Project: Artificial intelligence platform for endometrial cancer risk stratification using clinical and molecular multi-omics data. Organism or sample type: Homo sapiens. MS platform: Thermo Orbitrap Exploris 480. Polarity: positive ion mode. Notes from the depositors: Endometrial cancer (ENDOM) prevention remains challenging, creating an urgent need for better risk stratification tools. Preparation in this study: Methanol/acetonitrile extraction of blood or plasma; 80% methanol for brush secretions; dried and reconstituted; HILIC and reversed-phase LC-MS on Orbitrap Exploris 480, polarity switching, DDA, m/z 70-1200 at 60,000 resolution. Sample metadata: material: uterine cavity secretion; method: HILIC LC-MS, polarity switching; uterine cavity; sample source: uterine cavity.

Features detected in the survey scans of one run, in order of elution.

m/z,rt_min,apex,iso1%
980.079,3.10,5.5e5,-
448.342,3.11,3.6e6,29
772.487,3.11,2.6e6,46
452.373,3.11,1.9e6,-
521.420,3.11,1.3e6,-
712.068,3.11,1.0e6,-
352.269,3.11,7.8e5,-
251.049,3.11,6.9e5,-
677.451,3.11,6.4e5,-
268.263,3.11,5.8e5,-
333.144,3.12,4.0e6,-
450.358,3.12,1.1e6,-
467.302,3.13,1.9e6,-
230.073,3.13,1.4e6,-
633.255,3.13,8.2e5,-
844.542,3.13,7.8e5,-
232.070,3.13,7.8e5,-
702.500,3.14,6.7e6,39
176.074,3.14,5.0e6,9
159.047,3.14,1.1e6,-
261.116,3.14,9.4e5,-
202.090,3.14,6.6e5,-
268.088,3.15,2.4e6,-
285.217,3.15,1.0e6,-
234.170,3.15,9.1e5,-
201.160,3.15,7.0e5,-
647.404,3.15,6.6e5,-
874.073,3.15,6.4e5,-
267.080,3.17,1.2e6,-
314.179,3.18,2.6e6,13
210.185,3.18,1.5e6,-
268.173,3.18,1.4e6,-
286.184,3.18,1.0e6,-
334.148,3.18,7.5e5,-
649.419,3.18,7.1e5,-
250.202,3.19,6.0e6,-
816.513,3.19,2.1e6,45
774.558,3.19,1.4e6,44
285.200,3.19,9.4e5,-
255.171,3.19,8.4e5,-
704.507,3.19,7.7e5,-
468.326,3.19,5.7e5,-
241.064,3.20,1.6e6,-
572.334,3.20,6.0e5,-
713.067,3.21,1.4e6,-
177.044,3.21,7.5e5,-
553.059,3.21,7.0e5,-
304.300,3.22,2.5e6,-
450.040,3.22,1.4e6,-
711.070,3.22,1.1e6,-
541.117,3.22,8.6e5,-
319.284,3.22,7.6e5,-
179.041,3.22,6.6e5,-
198.022,3.22,6.5e5,-
529.379,3.22,6.3e5,-
445.085,3.23,4.4e6,23
367.042,3.23,4.1e6,17
171.059,3.23,2.6e6,-
197.038,3.23,1.8e6,-
295.057,3.23,1.4e6,-
169.043,3.23,1.0e6,-
473.116,3.23,9.7e5,-
277.047,3.23,8.3e5,-
621.389,3.23,7.8e5,-
321.036,3.23,6.6e5,-
380.337,3.23,6.5e5,-
435.368,3.23,6.5e5,-
466.014,3.23,5.9e5,-
146.118,3.24,2.1e6,-
377.135,3.24,1.1e6,-
87.044,3.24,1.0e6,-
120.081,3.24,7.7e5,-
146.027,3.24,7.1e5,-
279.232,3.24,6.0e5,-
121.040,3.25,5.7e6,-
180.033,3.25,5.0e6,-
190.050,3.25,4.7e6,16
171.044,3.25,3.6e6,-
162.059,3.25,3.4e6,-
139.050,3.25,3.3e6,-
148.004,3.25,1.7e6,-
198.043,3.25,1.7e6,-
168.033,3.25,1.6e6,-
300.163,3.25,1.3e6,-
127.050,3.25,1.3e6,-
188.070,3.25,1.2e6,-
128.018,3.25,1.1e6,-
225.054,3.25,1.0e6,-
108.012,3.25,8.3e5,-
635.306,3.25,8.0e5,-
141.066,3.25,7.4e5,-
195.076,3.25,7.3e5,-
425.366,3.25,7.2e5,-
186.076,3.25,5.9e5,-
162.055,3.25,5.9e5,-
185.071,3.25,5.7e5,-
204.087,3.25,5.6e5,-
820.599,3.26,6.8e6,39
760.581,3.26,6.3e6,38
213.955,3.26,6.1e6,-
175.999,3.26,6.0e6,-
782.569,3.26,5.2e6,63
74.097,3.26,5.0e6,-
454.389,3.26,4.8e6,28
628.500,3.26,4.6e6,30
268.089,3.26,4.5e6,-
240.233,3.26,4.4e6,11
716.552,3.26,4.4e6,40
864.625,3.26,4.1e6,42
672.526,3.26,4.1e6,-
584.473,3.26,4.0e6,27
784.584,3.26,3.9e6,31
388.946,3.26,3.7e6,-
451.362,3.26,3.6e6,-
396.311,3.26,3.5e6,-
616.177,3.26,3.3e6,-
372.972,3.26,3.2e6,-
540.447,3.26,3.2e6,39
804.605,3.26,2.7e6,30
404.920,3.26,2.4e6,-
343.296,3.26,2.4e6,15
818.584,3.26,2.4e6,31
229.929,3.26,2.3e6,-
860.539,3.26,2.3e6,53
806.569,3.26,2.0e6,-
303.174,3.26,2.0e6,-
908.652,3.26,2.0e6,-
233.096,3.26,1.8e6,-
810.600,3.26,1.8e6,46
472.342,3.26,1.8e6,-
952.677,3.26,1.7e6,38
495.389,3.26,1.7e6,-
496.420,3.26,1.7e6,-
872.564,3.26,1.6e6,46
874.580,3.26,1.5e6,-
99.055,3.26,1.4e6,-
222.018,3.26,1.4e6,-
469.393,3.26,1.4e6,-
539.415,3.26,1.4e6,-
116.071,3.26,1.3e6,-
473.345,3.26,1.3e6,-
679.331,3.26,1.2e6,-
563.938,3.26,1.2e6,59
485.356,3.26,1.2e6,-
456.405,3.26,1.2e6,-
315.134,3.26,1.2e6,-
463.342,3.26,1.2e6,-
583.441,3.26,1.2e6,-
1014.172,3.26,1.1e6,-
299.139,3.26,1.0e6,-
608.387,3.26,1.0e6,-
244.080,3.26,1.0e6,-
996.704,3.26,1.0e6,-
196.170,3.26,1.0e6,-
110.071,3.26,9.9e5,-
627.467,3.26,9.8e5,-
452.394,3.26,9.4e5,-
254.158,3.26,9.1e5,-
211.996,3.26,9.0e5,-
145.032,3.26,8.4e5,-
389.269,3.26,7.3e5,-
479.394,3.26,7.3e5,-
470.329,3.26,7.3e5,-
177.066,3.26,7.2e5,-
671.494,3.26,6.6e5,-
138.055,3.26,6.1e5,-
340.107,3.26,6.0e5,-
756.553,3.26,5.6e5,-
450.358,3.28,6.8e6,-
452.374,3.28,6.1e6,29
388.227,3.28,5.5e6,18
112.051,3.28,4.6e6,-
960.595,3.28,3.7e6,37
226.083,3.28,3.4e6,-
904.564,3.28,3.0e6,53
159.077,3.28,2.8e6,-
294.228,3.28,2.8e6,-
461.300,3.28,2.1e6,46
563.265,3.28,1.9e6,37
786.599,3.28,1.7e6,47
846.549,3.28,1.6e6,-
81.045,3.28,1.6e6,-
832.570,3.28,1.4e6,-
367.284,3.28,1.3e6,-
530.288,3.28,1.3e6,-
440.374,3.28,1.3e6,-
169.134,3.28,1.2e6,-
84.045,3.28,1.1e6,-
679.261,3.28,1.1e6,-
504.285,3.28,1.1e6,-
858.585,3.28,1.1e6,-
917.571,3.28,9.0e5,-
100.040,3.28,8.4e5,-
830.557,3.28,8.2e5,-
474.358,3.28,8.2e5,-
162.066,3.28,8.1e5,-
369.300,3.28,8.0e5,-
578.418,3.28,7.7e5,-
620.392,3.28,7.7e5,-
118.086,3.28,7.5e5,-
